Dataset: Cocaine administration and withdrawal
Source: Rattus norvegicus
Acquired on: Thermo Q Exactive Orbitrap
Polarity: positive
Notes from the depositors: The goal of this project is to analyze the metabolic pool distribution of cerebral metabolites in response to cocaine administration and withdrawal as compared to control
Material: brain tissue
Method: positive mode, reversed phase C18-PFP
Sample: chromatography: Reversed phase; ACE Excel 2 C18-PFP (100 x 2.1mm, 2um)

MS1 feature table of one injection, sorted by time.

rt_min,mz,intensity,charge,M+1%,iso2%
2.58,544.9,7.5e4,-,-,-
2.58,596.9,7.4e4,-,-,-
2.58,662.6,6.9e4,-,-,-
2.58,334.7,5.7e4,-,-,-
2.58,599.1,5.2e4,-,-,-
2.58,558.0,5.2e4,-,-,-
2.58,672.0,5.0e4,-,-,-
2.58,483.2,4.8e4,-,-,-
2.58,587.0,4.7e4,-,-,-
2.58,585.9,4.5e4,-,-,-
2.58,642.6,4.5e4,-,-,-
2.58,675.4,4.4e4,-,-,-
2.58,299.2,4.1e4,-,-,-
2.58,448.4,4.0e4,-,-,-
2.58,721.7,3.9e4,-,-,-
2.58,718.6,3.5e4,-,-,-
2.58,661.7,3.4e4,-,-,-
2.58,574.9,1.5e5,1,50,-
2.58,724.0,1.4e5,-,-,-
2.58,597.7,1.0e5,-,-,-
2.58,167.2,1.0e5,-,-,-
2.58,560.9,8.5e4,-,-,-
2.58,390.2,8.4e4,-,-,-
2.58,648.0,7.3e4,-,-,-
2.58,373.9,6.7e4,-,-,-
2.58,584.0,6.4e4,-,-,-
2.58,611.9,6.3e4,1,34,-
2.58,584.9,6.3e4,-,-,-
2.58,582.9,5.7e4,-,-,-
2.58,728.9,4.8e4,-,-,-
2.58,840.5,4.2e4,-,-,-
2.58,593.5,4.1e4,-,-,-
2.58,543.7,4.0e4,-,-,-
2.58,813.9,3.9e4,1,44,-
2.58,667.4,3.7e4,-,-,-
2.58,404.9,3.6e4,-,-,-
2.58,656.7,3.6e4,-,-,-
2.58,708.9,3.6e4,-,-,-
2.58,582.1,3.6e4,-,-,-
2.58,772.8,3.3e4,-,-,-
2.58,592.6,3.3e4,-,-,-
2.59,201.3,1.5e5,-,-,-
2.59,573.2,1.4e5,-,-,-
2.59,591.0,1.3e5,1,44,30
2.59,110.2,1.2e5,1,15,-
2.59,589.9,1.0e5,-,-,-
2.59,596.4,1.0e5,-,-,-
2.59,606.9,9.8e4,-,-,-
2.59,316.0,9.1e4,-,-,-
2.59,367.1,7.7e4,-,-,-
2.59,634.3,7.1e4,1,52,-
2.59,768.0,6.7e4,-,-,-
2.59,274.0,6.6e4,-,-,-
2.59,578.0,6.4e4,1,43,-
2.59,666.9,6.4e4,-,-,-
2.59,774.2,4.7e4,1,65,-
2.59,789.8,4.5e4,-,-,-
2.59,245.1,4.3e4,-,-,-
2.59,351.2,4.2e4,-,-,-
2.59,707.8,3.9e4,-,-,-
2.59,610.1,3.7e4,-,-,-
2.59,702.4,3.7e4,-,-,-
2.59,770.5,3.5e4,1,32,-
2.59,669.7,3.4e4,-,-,-
2.59,713.2,3.3e4,-,-,-
2.60,606.0,1.5e5,-,-,-
2.60,444.7,1.2e5,1,48,-
2.60,367.4,1.0e5,-,-,-
2.60,817.7,8.4e4,1,32,-
2.60,302.1,6.7e4,-,-,-
2.60,384.4,6.7e4,-,-,-
2.60,577.0,5.8e4,-,-,-
2.60,616.6,5.5e4,-,-,-
2.60,512.5,4.7e4,-,-,-
2.60,696.6,4.7e4,-,-,-
2.60,373.1,4.3e4,-,-,-
2.60,287.1,4.2e4,-,-,-
2.60,443.4,4.2e4,-,-,-
2.60,319.0,4.0e4,-,-,-
2.60,452.4,3.9e4,-,-,-
2.60,761.2,3.8e4,-,-,-
2.60,603.9,3.5e4,-,-,-
2.60,545.5,6.8e4,1,44,-
2.60,393.2,6.3e4,1,27,-
2.60,400.8,5.9e4,-,-,-
2.60,341.3,3.4e4,-,-,-
2.61,301.3,4.3e4,-,-,-
2.61,756.7,3.6e4,-,-,-
2.62,217.2,1.3e5,-,-,-
2.62,481.0,1.1e5,1,41,-
2.62,531.7,1.1e5,-,-,-
2.62,711.4,1.1e5,1,46,-
2.62,195.1,8.4e4,-,-,-
2.62,399.2,7.9e4,-,-,-
2.62,218.2,5.1e4,-,-,-
2.62,291.2,3.6e4,-,-,-
2.62,701.5,3.6e4,-,-,-
2.62,947.4,1.0e5,1,95,17
2.62,566.5,6.6e4,-,-,-
2.62,432.5,6.6e4,-,-,-
2.62,242.4,4.3e4,-,-,-
2.62,709.4,3.3e4,-,-,-
2.63,607.4,6.2e4,-,-,-
2.63,763.9,5.3e4,-,-,-
2.63,494.2,4.0e4,-,-,-
2.64,717.4,1.5e5,1,40,-
2.64,454.5,5.9e4,-,-,-
2.64,948.7,5.1e4,-,-,-
2.64,158.2,4.3e4,-,-,-
2.64,453.8,1.0e5,-,-,-
2.64,663.5,6.3e4,-,-,-
2.64,414.9,4.8e4,-,-,-
2.64,582.4,4.1e4,-,-,-
2.65,400.1,1.5e5,-,-,-
2.65,96.0,1.2e5,-,-,-
2.65,755.3,1.1e5,-,-,-
2.65,600.3,1.1e5,1,35,-
2.65,956.2,9.8e4,-,-,-
2.65,413.9,7.7e4,-,-,-
2.65,835.2,7.2e4,-,-,-
2.65,966.3,7.2e4,-,-,-
2.65,209.1,5.3e4,-,-,-
2.65,311.3,5.2e4,-,-,-
2.65,802.8,5.0e4,-,-,-
2.65,333.1,4.4e4,-,-,-
2.65,872.9,4.0e4,-,-,-
2.66,900.0,1.4e5,1,35,-
2.66,720.3,1.3e5,1,43,-
2.66,427.2,1.1e5,-,-,-
2.66,515.1,6.2e4,-,-,-
2.66,722.9,3.4e4,-,-,-
2.67,834.7,1.4e5,-,-,-
2.67,600.9,8.7e4,-,-,-
2.67,622.9,6.9e4,1,37,-
2.67,587.5,5.1e4,1,49,-
2.67,327.2,4.9e4,-,-,-
2.67,349.3,4.2e4,-,-,-
2.67,612.2,4.1e4,-,-,-
2.67,671.0,4.0e4,-,-,-
2.67,619.6,3.8e4,1,52,-
2.67,708.7,3.8e4,-,-,-
2.67,467.5,3.5e4,-,-,-
2.67,295.1,9.6e4,1,25,18
2.67,523.8,8.1e4,-,-,-
2.67,426.8,5.5e4,-,-,-
2.67,581.7,4.6e4,-,-,-
2.67,715.8,3.6e4,-,-,-
2.67,691.5,3.3e4,-,-,-
2.68,784.5,1.1e5,-,-,-
2.68,526.4,8.8e4,-,-,-
2.68,468.4,4.7e4,1,48,-
2.68,91.2,3.8e4,-,-,-
2.68,165.1,3.8e4,-,-,-
2.68,705.6,3.5e4,-,-,-
2.69,853.2,1.0e5,1,33,-
2.69,757.0,7.7e4,-,-,-
2.69,502.2,7.7e4,-,-,-
2.69,765.5,7.1e4,1,63,-
2.69,224.2,4.4e4,-,-,-
2.69,375.2,3.3e4,1,40,-
2.69,757.6,6.4e4,-,-,-
2.69,836.2,6.3e4,-,-,-
2.69,529.3,5.1e4,-,-,-
2.69,530.5,4.7e4,-,-,-
2.69,998.0,4.6e4,-,-,-
2.69,627.2,3.4e4,-,-,-
2.69,519.1,3.4e4,-,-,-
2.70,195.9,1.3e5,-,-,-
2.70,650.9,8.5e4,-,-,-
2.70,403.2,4.3e4,-,-,-
2.70,391.1,4.2e4,-,-,-
2.70,751.9,1.5e5,1,24,-
2.70,626.2,3.9e4,-,-,-
2.70,250.4,3.8e4,-,-,-
2.70,451.3,3.8e4,-,-,-
2.70,381.2,3.7e4,-,-,-
2.70,636.8,3.7e4,-,-,-
2.70,733.6,3.4e4,1,45,-
2.70,273.2,3.4e4,-,-,-
2.71,751.3,1.3e5,-,-,-
2.71,357.3,4.8e4,-,-,-
2.71,681.1,4.8e4,-,-,-
2.71,668.3,4.5e4,1,55,-
2.71,578.0,4.2e4,-,-,-
2.72,674.2,9.0e4,1,40,-
2.72,449.8,7.6e4,-,-,-
2.72,429.8,5.6e4,-,-,-
2.72,539.6,5.3e4,-,-,-
2.72,262.1,4.7e4,1,28,-
2.72,736.5,3.7e4,-,-,-
2.72,918.7,3.3e4,-,-,-
2.72,598.1,1.1e5,-,-,-
2.72,631.0,7.2e4,-,-,-
2.72,855.8,4.1e4,-,-,-
2.73,559.5,1.2e5,1,42,-
2.73,212.2,6.7e4,-,-,-
2.73,345.1,5.6e4,-,-,-
2.73,415.3,3.4e4,1,39,-
2.74,243.1,9.8e4,-,-,-
2.74,369.1,6.6e4,-,-,-
